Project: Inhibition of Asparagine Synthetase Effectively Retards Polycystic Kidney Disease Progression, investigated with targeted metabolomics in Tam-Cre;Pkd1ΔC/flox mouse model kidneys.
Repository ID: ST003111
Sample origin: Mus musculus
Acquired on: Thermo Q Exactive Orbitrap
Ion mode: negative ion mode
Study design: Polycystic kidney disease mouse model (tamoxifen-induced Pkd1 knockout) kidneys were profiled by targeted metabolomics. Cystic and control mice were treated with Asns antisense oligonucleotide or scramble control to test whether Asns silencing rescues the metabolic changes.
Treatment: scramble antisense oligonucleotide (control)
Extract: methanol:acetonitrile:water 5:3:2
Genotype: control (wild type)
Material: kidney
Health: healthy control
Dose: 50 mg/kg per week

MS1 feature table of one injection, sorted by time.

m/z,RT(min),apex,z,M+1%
724.520,2.24,1.4e5,-,-
838.559,2.24,1.4e5,-,-
922.491,2.24,1.1e5,1,85
393.312,2.24,1.1e5,-,-
325.238,2.24,9.7e4,-,-
726.500,2.24,8.6e4,-,-
330.292,2.24,8.5e4,-,-
213.077,2.24,7.9e4,-,-
378.302,2.24,7.7e4,-,-
93.824,2.24,7.7e4,-,-
743.487,2.25,7.4e5,1,38
782.498,2.25,5.7e5,-,-
645.532,2.25,4.6e5,1,38
788.544,2.25,3.2e5,1,45
243.197,2.25,3.2e5,-,-
537.310,2.25,1.9e5,-,-
714.508,2.25,1.6e5,-,-
787.533,2.25,1.4e5,-,-
579.412,2.25,1.4e5,-,-
643.477,2.25,1.3e5,-,-
561.438,2.25,1.3e5,-,-
96.727,2.25,9.4e4,-,-
748.529,2.25,7.1e5,1,46
834.529,2.25,6.3e5,1,56
392.317,2.25,2.6e5,-,-
791.543,2.25,2.2e5,-,-
388.155,2.25,2.2e5,-,-
375.278,2.25,1.8e5,-,-
536.406,2.25,1.2e5,-,-
831.502,2.25,1.1e5,-,-
481.303,2.25,1.1e5,-,-
242.176,2.25,1.0e5,-,-
837.548,2.25,8.7e4,-,-
343.177,2.25,8.3e4,-,-
90.059,2.25,7.8e4,-,-
409.262,2.25,7.6e4,-,-
392.291,2.25,6.2e4,-,-
389.292,2.26,6.5e5,1,15
747.517,2.26,4.6e5,-,-
103.004,2.26,3.0e5,-,-
751.548,2.26,2.9e5,-,-
99.009,2.26,6.9e4,-,-
302.234,2.26,3.5e5,-,-
786.529,2.26,3.3e5,-,-
469.283,2.26,3.1e5,-,-
392.284,2.26,2.6e5,-,-
740.524,2.26,2.5e5,1,60
145.051,2.26,9.4e4,-,-
372.294,2.26,8.7e4,-,-
325.079,2.27,1.4e5,-,-
383.280,2.27,1.2e5,-,-
327.254,2.27,3.4e5,-,-
166.994,2.27,3.2e5,-,-
85.501,2.27,3.2e5,-,-
295.228,2.27,1.7e5,-,-
85.612,2.27,1.3e5,-,-
287.223,2.27,9.4e4,-,-
134.865,2.28,3.8e5,-,-
93.949,2.28,1.6e5,-,-
742.539,2.28,1.1e5,-,-
267.197,2.28,1.1e5,-,-
94.060,2.28,9.1e4,-,-
737.496,2.28,7.1e4,-,-
91.058,2.28,7.4e5,-,-
132.868,2.28,7.2e5,-,-
283.264,2.28,5.2e5,-,-
91.170,2.28,3.5e5,-,-
361.278,2.28,2.1e5,-,-
399.275,2.28,2.1e5,-,-
389.337,2.28,1.1e5,-,-
725.996,2.28,1.1e5,-,-
765.508,2.28,1.1e5,-,-
780.519,2.28,1.1e5,-,-
713.494,2.28,1.0e5,-,-
471.264,2.28,1.0e5,-,-
283.228,2.28,9.7e4,-,-
277.184,2.28,9.5e4,-,-
809.515,2.28,9.4e4,-,-
892.607,2.28,9.4e4,-,-
577.433,2.28,8.8e4,-,-
160.937,2.28,7.7e4,-,-
778.503,2.28,7.6e4,-,-
365.257,2.28,7.5e4,-,-
327.181,2.28,6.8e4,-,-
97.579,2.28,6.6e4,-,-
429.214,2.29,4.4e5,-,-
834.577,2.29,3.8e5,-,-
112.955,2.29,2.4e5,-,-
774.542,2.29,2.1e5,-,-
768.546,2.29,1.9e5,-,-
599.508,2.29,1.4e5,-,-
118.918,2.29,1.4e5,-,-
137.892,2.29,1.2e5,-,-
425.364,2.29,1.0e5,-,-
898.491,2.29,9.8e4,-,-
887.556,2.29,9.4e4,-,-
143.035,2.29,8.6e4,-,-
341.167,2.29,8.0e4,-,-
470.287,2.29,7.4e4,-,-
860.593,2.29,4.0e5,1,60
613.032,2.29,2.3e5,-,-
136.863,2.29,2.2e5,-,-
389.287,2.29,2.0e5,-,-
340.203,2.29,1.5e5,-,-
758.477,2.29,1.5e5,-,-
241.072,2.29,1.2e5,-,-
831.503,2.29,1.1e5,-,-
724.988,2.29,1.0e5,-,-
131.035,2.29,9.5e4,-,-
213.077,2.29,8.7e4,-,-
229.108,2.29,8.2e4,-,-
311.223,2.29,6.5e4,-,-
97.947,2.29,1.0e5,-,-
902.522,2.29,8.9e4,-,-
287.114,2.29,8.3e4,-,-
805.579,2.29,7.6e4,-,-
575.417,2.29,7.4e4,-,-
221.155,2.30,5.5e5,1,21
907.534,2.30,5.4e5,1,55
197.155,2.30,2.3e5,-,-
527.450,2.30,8.1e4,-,-
725.493,2.30,1.3e5,-,-
212.002,2.30,1.0e5,-,-
241.217,2.30,9.4e4,-,-
654.360,2.30,6.7e4,-,-
390.293,2.30,6.4e4,-,-
405.286,2.31,1.2e5,-,-
185.082,2.31,9.0e4,-,-
213.150,2.31,6.4e4,-,-
407.266,2.31,6.9e5,1,19
776.553,2.31,8.1e4,-,-
273.134,2.31,7.5e4,-,-
495.318,2.31,6.2e4,-,-
470.261,2.32,3.6e5,-,-
474.388,2.32,1.9e5,-,-
341.270,2.32,1.7e5,-,-
97.066,2.32,9.7e4,-,-
126.936,2.32,8.6e4,-,-
427.190,2.32,6.3e4,-,-
241.108,2.32,6.2e4,-,-
734.477,2.32,3.2e5,1,45
88.391,2.32,2.1e5,-,-
217.072,2.32,8.1e4,-,-
752.552,2.32,7.7e4,-,-
88.503,2.32,7.6e4,-,-
172.991,2.32,6.9e4,-,-
934.538,2.32,6.5e4,-,-
852.572,2.33,7.8e4,-,-
171.066,2.33,6.2e4,-,-
355.249,2.33,6.5e4,-,-
565.466,2.33,5.6e5,1,42
491.359,2.33,4.2e5,-,-
541.375,2.33,2.6e5,-,-
191.181,2.33,1.6e5,-,-
824.544,2.33,1.4e5,-,-
933.535,2.33,1.0e5,-,-
345.168,2.33,8.4e4,-,-
603.448,2.33,7.7e4,-,-
659.547,2.33,7.7e4,-,-
819.496,2.33,6.0e4,-,-
375.279,2.34,1.4e5,-,-
168.989,2.34,8.8e4,-,-
187.061,2.35,1.6e5,-,-
285.244,2.35,1.6e5,-,-
455.268,2.35,7.3e4,-,-
585.528,2.35,2.4e5,-,-
283.228,2.35,1.9e5,-,-
629.003,2.35,1.5e5,-,-
387.294,2.35,1.4e5,-,-
311.296,2.35,1.0e5,-,-
273.186,2.36,7.3e5,-,-
443.242,2.36,5.3e5,1,32
95.280,2.36,4.8e5,-,-
223.170,2.36,3.1e5,-,-
95.392,2.36,2.1e5,-,-
743.523,2.36,1.7e5,1,39
423.074,2.36,1.3e5,-,-
600.204,2.36,1.2e5,-,-
257.212,2.36,1.2e5,-,-
160.937,2.36,1.1e5,-,-
538.377,2.36,1.0e5,-,-
687.578,2.36,1.0e5,-,-
330.292,2.36,9.5e4,-,-
904.617,2.36,9.0e4,-,-
901.544,2.36,8.9e4,-,-
677.449,2.36,8.7e4,-,-
679.024,2.36,8.5e4,-,-
563.249,2.36,8.0e4,-,-
133.992,2.36,7.8e4,-,-
397.254,2.36,7.7e4,-,-
593.390,2.36,6.4e4,-,-
389.273,2.36,1.7e5,-,-
95.952,2.36,1.2e5,-,-
213.077,2.36,1.1e5,-,-
245.067,2.36,6.1e4,-,-
862.609,2.37,3.7e5,1,59
847.550,2.37,2.0e5,1,55
745.503,2.37,5.1e5,-,-
860.528,2.37,3.1e5,-,-
98.171,2.37,2.4e5,-,-
